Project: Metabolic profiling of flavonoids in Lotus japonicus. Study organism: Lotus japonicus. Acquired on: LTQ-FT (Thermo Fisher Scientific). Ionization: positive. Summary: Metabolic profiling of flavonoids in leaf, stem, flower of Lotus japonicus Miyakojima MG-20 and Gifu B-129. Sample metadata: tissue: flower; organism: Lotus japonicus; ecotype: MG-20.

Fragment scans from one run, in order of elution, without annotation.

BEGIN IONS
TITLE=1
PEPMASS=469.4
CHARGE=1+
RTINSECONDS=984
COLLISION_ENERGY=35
233.2 18
235.2 100
288.9 33
297.2 24
306.6 24
307.2 33
344.2 19
345.7 66
346.8 18
385.1 18
421.9 26
450.2 18
451.0 71
452.0 29
END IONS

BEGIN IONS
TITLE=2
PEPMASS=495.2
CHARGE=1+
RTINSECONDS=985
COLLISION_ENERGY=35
247.2 10
325.0 49
369.9 100
370.7 33
371.8 28
398.4 9
409.1 11
409.9 69
448.1 9
449.9 10
475.1 10
476.1 30
477.2 14
478.0 14
END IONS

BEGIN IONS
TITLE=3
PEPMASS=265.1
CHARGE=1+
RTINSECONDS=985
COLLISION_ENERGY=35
145.0 16
162.9 51
180.0 89
220.9 9
247.2 6
248.1 100
249.2 7
END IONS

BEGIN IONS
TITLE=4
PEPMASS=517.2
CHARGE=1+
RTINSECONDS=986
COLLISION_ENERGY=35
270.1 100
391.2 5
392.0 8
392.7 8
END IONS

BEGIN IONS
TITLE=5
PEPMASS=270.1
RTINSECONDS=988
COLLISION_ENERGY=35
185.0 44
243.1 100
244.2 12
END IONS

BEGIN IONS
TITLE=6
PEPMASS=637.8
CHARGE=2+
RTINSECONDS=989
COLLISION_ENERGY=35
267.1 6
390.5 74
513.8 100
END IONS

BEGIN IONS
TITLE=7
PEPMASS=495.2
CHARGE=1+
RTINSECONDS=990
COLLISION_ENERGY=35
248.0 7
324.4 13
325.0 85
409.3 22
410.0 100
END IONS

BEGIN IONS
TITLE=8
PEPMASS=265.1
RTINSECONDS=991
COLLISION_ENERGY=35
144.9 20
162.9 51
180.0 90
181.1 5
220.9 6
248.1 100
249.1 9
END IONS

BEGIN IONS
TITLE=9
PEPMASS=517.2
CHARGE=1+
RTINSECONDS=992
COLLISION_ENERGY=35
270.1 100
392.7 4
END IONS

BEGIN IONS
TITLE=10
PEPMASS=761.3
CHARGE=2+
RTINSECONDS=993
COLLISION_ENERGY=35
251.2 23
308.2 46
325.3 28
340.2 23
376.0 100
514.3 28
515.3 24
598.1 22
635.6 22
721.0 33
741.4 38
742.1 38
743.8 46
746.0 44
END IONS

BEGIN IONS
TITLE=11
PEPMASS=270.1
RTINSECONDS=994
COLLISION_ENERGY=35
185.1 39
243.1 100
244.2 11
END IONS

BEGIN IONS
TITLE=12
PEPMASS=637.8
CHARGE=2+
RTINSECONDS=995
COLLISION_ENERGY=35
267.1 7
390.5 76
513.8 100
END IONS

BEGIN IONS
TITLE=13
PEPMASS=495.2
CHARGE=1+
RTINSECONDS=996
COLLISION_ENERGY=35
248.1 7
324.9 100
409.4 32
410.1 76
END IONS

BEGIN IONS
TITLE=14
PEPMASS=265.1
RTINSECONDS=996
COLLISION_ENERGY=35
145.1 15
162.9 53
180.0 95
220.9 6
248.0 100
249.1 8
END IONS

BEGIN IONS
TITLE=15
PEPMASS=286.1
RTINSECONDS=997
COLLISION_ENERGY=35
106.0 100
268.0 8
END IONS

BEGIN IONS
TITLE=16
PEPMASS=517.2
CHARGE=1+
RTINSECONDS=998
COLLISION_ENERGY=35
231.2 11
270.1 100
392.3 12
END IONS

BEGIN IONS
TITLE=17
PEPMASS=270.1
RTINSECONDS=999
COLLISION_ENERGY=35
185.0 38
212.1 4
226.5 5
243.2 100
244.2 7
END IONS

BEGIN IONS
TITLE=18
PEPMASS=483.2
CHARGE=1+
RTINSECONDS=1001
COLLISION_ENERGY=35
253.1 100
END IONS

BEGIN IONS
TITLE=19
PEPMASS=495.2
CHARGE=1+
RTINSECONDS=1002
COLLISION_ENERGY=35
247.2 29
332.0 26
363.0 52
370.1 100
409.1 28
410.0 27
448.2 37
450.3 23
451.3 27
453.8 25
475.8 77
477.1 59
478.3 33
484.9 25
END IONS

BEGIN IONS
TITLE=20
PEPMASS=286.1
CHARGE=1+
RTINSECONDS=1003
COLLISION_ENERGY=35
106.1 100
107.2 4
268.2 6
END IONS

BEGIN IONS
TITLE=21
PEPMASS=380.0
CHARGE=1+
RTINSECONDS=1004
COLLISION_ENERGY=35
309.9 25
311.0 45
312.0 100
313.0 13
END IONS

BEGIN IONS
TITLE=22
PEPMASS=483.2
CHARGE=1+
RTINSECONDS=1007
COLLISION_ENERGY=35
253.1 100
442.0 5
END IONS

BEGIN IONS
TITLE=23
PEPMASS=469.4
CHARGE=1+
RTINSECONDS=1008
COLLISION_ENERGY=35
235.4 100
253.0 64
297.1 31
345.1 18
385.1 18
421.9 30
423.0 18
424.0 19
425.1 27
427.1 17
450.0 30
450.9 33
452.0 29
455.3 20
END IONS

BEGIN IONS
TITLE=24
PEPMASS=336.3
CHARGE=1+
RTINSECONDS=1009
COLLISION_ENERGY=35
130.2 10
173.1 4
249.0 100
250.0 11
291.1 5
294.9 5
317.0 5
END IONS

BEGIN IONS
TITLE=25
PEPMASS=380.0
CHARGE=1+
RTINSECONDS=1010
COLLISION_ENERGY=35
310.0 23
310.9 41
311.9 100
312.9 11
END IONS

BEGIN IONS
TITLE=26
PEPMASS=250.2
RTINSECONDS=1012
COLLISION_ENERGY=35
101.0 7
114.9 29
117.0 10
173.0 100
174.0 12
175.0 7
231.0 6
END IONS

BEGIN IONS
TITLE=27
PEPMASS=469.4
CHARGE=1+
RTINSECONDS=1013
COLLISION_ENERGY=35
235.2 68
237.2 47
269.1 52
354.3 48
377.7 40
421.9 57
424.0 67
425.1 69
427.1 60
448.1 76
449.3 42
450.1 55
451.0 64
459.2 100
END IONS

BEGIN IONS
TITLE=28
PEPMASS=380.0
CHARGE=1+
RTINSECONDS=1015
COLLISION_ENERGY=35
310.0 19
311.0 40
312.0 100
312.9 12
END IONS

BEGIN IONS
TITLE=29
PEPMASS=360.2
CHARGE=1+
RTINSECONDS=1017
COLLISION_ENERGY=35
212.1 5
231.1 100
232.1 9
285.3 11
END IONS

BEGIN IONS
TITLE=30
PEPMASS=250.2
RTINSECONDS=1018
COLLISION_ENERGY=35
101.0 6
115.0 32
117.0 10
173.0 100
174.0 11
175.0 7
231.0 5
END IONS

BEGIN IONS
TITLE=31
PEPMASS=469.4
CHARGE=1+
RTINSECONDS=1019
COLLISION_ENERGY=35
235.3 69
237.1 39
297.2 35
336.1 51
393.2 100
411.2 45
413.2 34
422.0 35
423.0 38
424.1 59
427.1 72
449.9 88
451.2 53
452.1 33
END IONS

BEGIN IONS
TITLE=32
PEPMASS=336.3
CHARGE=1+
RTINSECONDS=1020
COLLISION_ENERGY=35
130.3 18
173.0 5
249.1 100
250.1 8
289.1 5
294.0 5
295.0 5
317.1 14
END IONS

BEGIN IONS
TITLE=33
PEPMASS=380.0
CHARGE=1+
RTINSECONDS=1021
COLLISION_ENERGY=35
310.0 29
311.0 40
312.0 100
312.9 11
END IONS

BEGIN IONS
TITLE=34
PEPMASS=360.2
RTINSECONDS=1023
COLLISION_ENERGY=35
231.1 100
232.2 12
285.1 12
313.2 13
314.1 5
315.1 6
END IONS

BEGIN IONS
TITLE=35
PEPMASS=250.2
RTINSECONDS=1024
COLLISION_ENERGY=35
101.1 4
115.0 29
116.0 4
117.0 10
173.0 100
174.0 11
175.1 5
230.9 5
END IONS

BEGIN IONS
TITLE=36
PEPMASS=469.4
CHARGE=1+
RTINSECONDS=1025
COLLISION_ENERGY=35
223.3 25
235.2 47
237.2 29
297.0 42
393.0 31
394.0 24
421.9 45
425.0 35
426.9 100
433.4 28
447.9 32
449.8 48
450.9 64
452.0 40
END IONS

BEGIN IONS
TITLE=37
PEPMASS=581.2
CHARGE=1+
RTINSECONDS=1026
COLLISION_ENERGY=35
272.2 5
273.1 6
290.2 100
291.2 12
367.3 6
419.2 52
420.3 8
452.1 25
553.5 5
END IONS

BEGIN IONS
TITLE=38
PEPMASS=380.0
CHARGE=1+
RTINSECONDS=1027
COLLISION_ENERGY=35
309.9 25
311.0 42
311.9 100
312.9 12
END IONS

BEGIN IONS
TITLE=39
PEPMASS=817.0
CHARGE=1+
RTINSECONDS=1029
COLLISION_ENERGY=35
242.2 9
344.1 11
346.0 21
348.1 6
438.0 47
439.3 19
440.0 100
441.1 20
442.0 41
443.0 6
457.7 13
533.9 13
536.1 7
619.1 8
END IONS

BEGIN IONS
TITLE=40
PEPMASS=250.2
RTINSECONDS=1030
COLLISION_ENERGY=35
101.1 5
115.0 31
117.1 15
173.0 100
174.0 11
175.0 6
230.9 7
END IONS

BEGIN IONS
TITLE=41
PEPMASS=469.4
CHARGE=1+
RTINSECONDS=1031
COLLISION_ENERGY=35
235.2 97
237.2 28
297.1 45
423.2 25
424.3 37
425.1 23
426.8 100
427.7 39
431.7 23
449.7 58
451.1 32
452.2 84
458.8 37
460.4 28
END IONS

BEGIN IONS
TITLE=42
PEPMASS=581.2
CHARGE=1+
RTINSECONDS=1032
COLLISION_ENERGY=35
272.1 6
273.1 7
290.1 100
291.1 12
419.1 53
420.1 7
452.0 27
453.1 5
553.5 7
END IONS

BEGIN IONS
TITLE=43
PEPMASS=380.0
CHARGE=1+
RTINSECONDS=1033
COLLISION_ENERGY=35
310.0 24
311.0 43
312.0 100
313.1 11
END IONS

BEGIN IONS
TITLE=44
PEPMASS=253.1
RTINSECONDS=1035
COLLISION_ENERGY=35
106.1 10
207.1 44
208.2 5
235.1 100
236.1 12
END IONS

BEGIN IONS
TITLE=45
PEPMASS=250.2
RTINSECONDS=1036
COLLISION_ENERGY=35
101.1 7
115.0 31
117.1 11
173.0 100
174.0 12
175.0 7
231.1 6
END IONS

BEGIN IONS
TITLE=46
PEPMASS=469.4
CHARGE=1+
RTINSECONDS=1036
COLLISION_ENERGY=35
235.2 64
297.2 28
307.2 39
386.9 28
423.1 40
424.1 55
425.1 33
426.3 29
427.0 67
449.0 36
450.1 40
451.2 100
452.3 34
459.4 27
END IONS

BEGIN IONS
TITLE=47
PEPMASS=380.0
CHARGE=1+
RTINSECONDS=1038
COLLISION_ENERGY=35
309.9 17
310.9 42
311.9 100
312.9 14
END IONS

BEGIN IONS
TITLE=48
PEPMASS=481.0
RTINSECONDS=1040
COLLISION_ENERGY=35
438.0 25
439.0 12
440.0 100
441.0 17
455.4 5
457.5 14
END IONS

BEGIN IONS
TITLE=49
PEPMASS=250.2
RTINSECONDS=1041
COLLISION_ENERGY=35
101.0 7
115.1 31
117.0 12
173.0 100
174.0 8
175.0 9
231.0 6
END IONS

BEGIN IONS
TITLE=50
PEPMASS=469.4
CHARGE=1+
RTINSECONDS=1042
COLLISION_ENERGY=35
221.2 23
235.2 100
297.1 49
307.0 26
335.8 21
387.3 28
423.1 49
424.1 31
425.0 32
427.1 22
449.8 62
451.1 98
452.2 57
460.1 20
END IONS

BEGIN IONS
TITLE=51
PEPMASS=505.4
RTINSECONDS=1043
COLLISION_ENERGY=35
271.2 100
344.0 7
367.0 7
406.3 6
438.1 26
439.0 11
457.9 7
459.1 7
460.1 48
466.2 6
486.0 14
486.8 9
487.6 8
488.3 11
END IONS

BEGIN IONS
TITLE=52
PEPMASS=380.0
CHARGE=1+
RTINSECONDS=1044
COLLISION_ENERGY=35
310.0 16
310.9 41
311.9 100
312.9 13
END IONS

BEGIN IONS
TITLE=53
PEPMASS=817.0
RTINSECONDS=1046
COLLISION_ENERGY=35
242.1 7
343.9 11
346.0 19
348.1 6
438.0 41
439.0 10
440.0 100
441.0 15
441.9 41
457.2 8
532.0 5
534.0 21
535.8 5
619.1 6
END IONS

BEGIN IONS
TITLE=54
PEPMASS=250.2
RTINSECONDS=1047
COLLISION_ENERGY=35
100.9 5
115.0 29
117.0 10
173.0 100
174.0 8
174.9 8
231.0 6
END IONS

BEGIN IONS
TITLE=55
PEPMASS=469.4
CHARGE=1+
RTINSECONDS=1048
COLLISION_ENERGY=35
235.2 50
237.1 21
289.1 49
297.2 54
307.1 89
340.1 28
421.2 22
422.3 40
424.0 29
427.0 41
428.0 26
428.9 27
451.1 100
452.1 41
END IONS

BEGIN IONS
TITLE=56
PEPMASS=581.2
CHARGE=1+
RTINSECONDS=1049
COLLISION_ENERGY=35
273.2 8
290.1 100
291.1 14
367.3 4
419.1 51
420.1 8
452.0 25
553.5 7
END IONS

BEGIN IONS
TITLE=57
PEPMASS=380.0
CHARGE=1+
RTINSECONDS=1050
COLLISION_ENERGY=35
309.9 18
310.9 42
311.9 100
313.0 12
END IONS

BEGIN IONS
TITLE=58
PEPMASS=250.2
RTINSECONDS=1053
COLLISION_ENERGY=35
101.0 8
115.0 34
117.0 12
173.0 100
174.1 13
175.0 7
230.9 5
END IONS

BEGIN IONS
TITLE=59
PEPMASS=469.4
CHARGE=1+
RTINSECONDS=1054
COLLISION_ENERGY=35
201.2 19
235.1 47
289.0 43
297.2 49
307.1 100
421.9 20
423.0 23
424.0 23
425.0 34
427.3 40
449.9 34
451.1 87
452.0 42
452.9 20
END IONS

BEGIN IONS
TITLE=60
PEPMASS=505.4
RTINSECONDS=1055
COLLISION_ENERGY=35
271.2 100
277.1 7
358.1 13
437.9 31
439.1 9
457.9 8
458.9 8
460.1 34
461.1 10
467.3 10
469.0 7
486.1 29
487.2 24
488.3 15
END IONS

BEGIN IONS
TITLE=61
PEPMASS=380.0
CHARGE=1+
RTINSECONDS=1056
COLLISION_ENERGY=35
309.9 19
310.9 43
311.9 100
312.9 13
END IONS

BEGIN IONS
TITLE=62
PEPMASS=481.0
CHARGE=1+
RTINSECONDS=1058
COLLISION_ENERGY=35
437.9 21
439.0 14
440.0 100
441.0 18
457.6 12
END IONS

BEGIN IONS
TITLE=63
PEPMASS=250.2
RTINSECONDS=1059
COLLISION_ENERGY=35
101.0 5
115.0 34
117.1 13
173.0 100
174.1 10
175.0 9
230.9 6
END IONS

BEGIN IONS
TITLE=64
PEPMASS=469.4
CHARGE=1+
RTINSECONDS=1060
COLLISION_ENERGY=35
201.1 53
235.3 67
237.1 53
297.1 63
307.1 100
329.4 65
330.3 40
331.5 38
355.1 41
421.6 42
426.9 45
450.2 61
451.1 51
452.1 33
END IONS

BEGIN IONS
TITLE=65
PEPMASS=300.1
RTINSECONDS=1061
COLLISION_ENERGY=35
185.1 100
229.2 14
240.9 20
242.0 19
253.1 29
254.2 20
255.1 22
259.0 22
273.1 63
279.3 14
281.0 36
282.1 43
283.2 52
291.3 14
END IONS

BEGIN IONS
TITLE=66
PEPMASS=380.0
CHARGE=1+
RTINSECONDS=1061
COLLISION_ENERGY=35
309.9 26
311.0 44
311.9 100
313.0 12
END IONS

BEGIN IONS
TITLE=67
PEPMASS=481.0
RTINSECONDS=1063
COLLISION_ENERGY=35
438.0 15
439.2 19
440.0 100
441.0 19
456.8 6
457.6 14
END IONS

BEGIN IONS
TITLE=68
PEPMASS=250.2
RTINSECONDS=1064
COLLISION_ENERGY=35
101.0 6
114.9 31
117.1 10
173.0 100
174.1 8
175.0 7
231.0 5
END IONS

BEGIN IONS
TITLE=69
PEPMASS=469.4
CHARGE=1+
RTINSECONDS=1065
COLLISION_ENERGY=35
201.1 52
235.2 100
237.1 31
275.8 30
297.2 30
307.2 60
322.1 27
330.9 28
416.2 34
424.1 34
450.1 48
451.0 40
452.0 51
459.0 47
END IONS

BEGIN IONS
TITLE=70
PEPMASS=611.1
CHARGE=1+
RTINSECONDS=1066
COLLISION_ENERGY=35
195.1 12
236.2 8
365.3 10
366.3 5
368.2 10
397.2 100
398.2 27
436.2 12
443.1 14
448.2 95
449.2 23
577.3 25
578.2 9
592.5 5
END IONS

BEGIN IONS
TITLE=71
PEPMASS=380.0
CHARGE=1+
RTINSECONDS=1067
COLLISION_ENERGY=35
217.3 11
310.0 25
311.0 45
312.0 100
312.9 14
END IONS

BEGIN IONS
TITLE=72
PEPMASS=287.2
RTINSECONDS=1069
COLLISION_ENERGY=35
106.0 54
191.1 71
230.4 80
237.7 46
238.6 30
240.3 42
245.1 61
245.9 77
248.1 41
266.0 31
268.1 49
269.1 100
270.2 62
277.9 30
END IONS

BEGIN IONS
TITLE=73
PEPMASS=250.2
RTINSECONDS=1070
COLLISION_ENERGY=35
101.1 5
115.0 31
117.0 11
173.0 100
174.0 9
174.9 8
231.0 5
END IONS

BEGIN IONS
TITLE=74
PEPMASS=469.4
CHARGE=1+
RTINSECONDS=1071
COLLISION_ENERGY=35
201.2 58
235.2 35
275.8 34
277.1 32
300.1 34
307.2 100
339.4 37
342.2 37
368.9 37
447.9 33
450.0 46
451.0 43
452.0 43
458.9 43
END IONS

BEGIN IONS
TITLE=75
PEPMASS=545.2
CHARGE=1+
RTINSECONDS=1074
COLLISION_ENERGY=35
284.1 100
END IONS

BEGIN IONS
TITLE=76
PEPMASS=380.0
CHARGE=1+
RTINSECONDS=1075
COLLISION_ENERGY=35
217.1 5
309.9 24
310.9 44
311.9 100
313.0 12
END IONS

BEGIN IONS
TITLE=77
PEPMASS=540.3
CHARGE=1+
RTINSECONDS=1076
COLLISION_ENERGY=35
279.1 24
281.0 17
408.3 86
409.4 51
412.0 43
442.0 36
482.1 18
491.3 100
497.6 21
509.3 41
521.0 22
522.2 27
523.3 18
525.7 29
END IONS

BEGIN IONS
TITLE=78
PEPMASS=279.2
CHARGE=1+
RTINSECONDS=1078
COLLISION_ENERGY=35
163.0 5
180.0 7
262.1 100
263.1 10
END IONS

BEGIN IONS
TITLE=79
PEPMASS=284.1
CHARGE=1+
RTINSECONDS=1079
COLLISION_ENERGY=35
152.7 9
165.2 11
183.9 17
185.1 100
186.2 13
201.6 21
202.9 7
233.6 56
238.7 6
239.3 20
265.3 14
266.0 8
267.1 10
274.5 6
END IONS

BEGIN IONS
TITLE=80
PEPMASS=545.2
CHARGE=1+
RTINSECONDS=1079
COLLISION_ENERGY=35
284.1 100
END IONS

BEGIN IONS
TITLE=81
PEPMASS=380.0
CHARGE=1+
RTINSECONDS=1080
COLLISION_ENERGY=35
310.0 26
310.9 43
311.9 100
312.9 11
END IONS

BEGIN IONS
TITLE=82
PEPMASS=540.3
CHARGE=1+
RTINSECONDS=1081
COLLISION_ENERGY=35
340.3 40
376.8 41
409.0 70
411.5 35
440.0 44
442.0 53
442.9 38
451.9 45
459.9 41
506.0 39
509.7 100
520.6 40
521.6 79
525.6 46
END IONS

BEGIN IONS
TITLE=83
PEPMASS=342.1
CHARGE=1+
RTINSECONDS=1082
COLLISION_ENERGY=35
180.1 100
181.2 7
END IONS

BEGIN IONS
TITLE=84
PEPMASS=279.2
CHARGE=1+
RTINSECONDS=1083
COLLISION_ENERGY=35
162.9 5
180.1 6
262.1 100
263.2 8
END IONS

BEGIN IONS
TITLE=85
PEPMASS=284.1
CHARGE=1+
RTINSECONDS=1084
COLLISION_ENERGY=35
121.8 18
137.1 17
182.3 23
184.2 20
185.2 100
201.9 62
225.2 20
233.0 48
233.7 56
239.2 75
240.2 19
244.2 28
265.1 52
266.7 67
END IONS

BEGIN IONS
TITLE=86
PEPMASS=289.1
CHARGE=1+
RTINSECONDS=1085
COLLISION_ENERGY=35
127.0 100
128.1 4
249.1 4
END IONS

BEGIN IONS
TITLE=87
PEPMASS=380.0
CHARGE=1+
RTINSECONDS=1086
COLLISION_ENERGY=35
310.0 15
311.0 41
312.0 100
313.1 13
END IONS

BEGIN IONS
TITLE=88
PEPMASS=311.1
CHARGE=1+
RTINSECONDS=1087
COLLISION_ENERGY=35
149.1 69
150.1 5
185.0 100
186.1 8
204.0 7
229.1 7
244.1 6
246.0 14
268.1 10
282.0 13
293.0 6
END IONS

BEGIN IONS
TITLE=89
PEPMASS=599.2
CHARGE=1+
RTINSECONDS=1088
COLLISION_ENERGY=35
311.1 100
END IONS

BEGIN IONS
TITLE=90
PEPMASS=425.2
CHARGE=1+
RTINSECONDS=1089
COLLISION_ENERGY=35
166.1 100
294.4 9
END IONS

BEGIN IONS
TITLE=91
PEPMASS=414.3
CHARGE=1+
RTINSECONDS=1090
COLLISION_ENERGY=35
166.1 23
173.0 7
249.1 100
END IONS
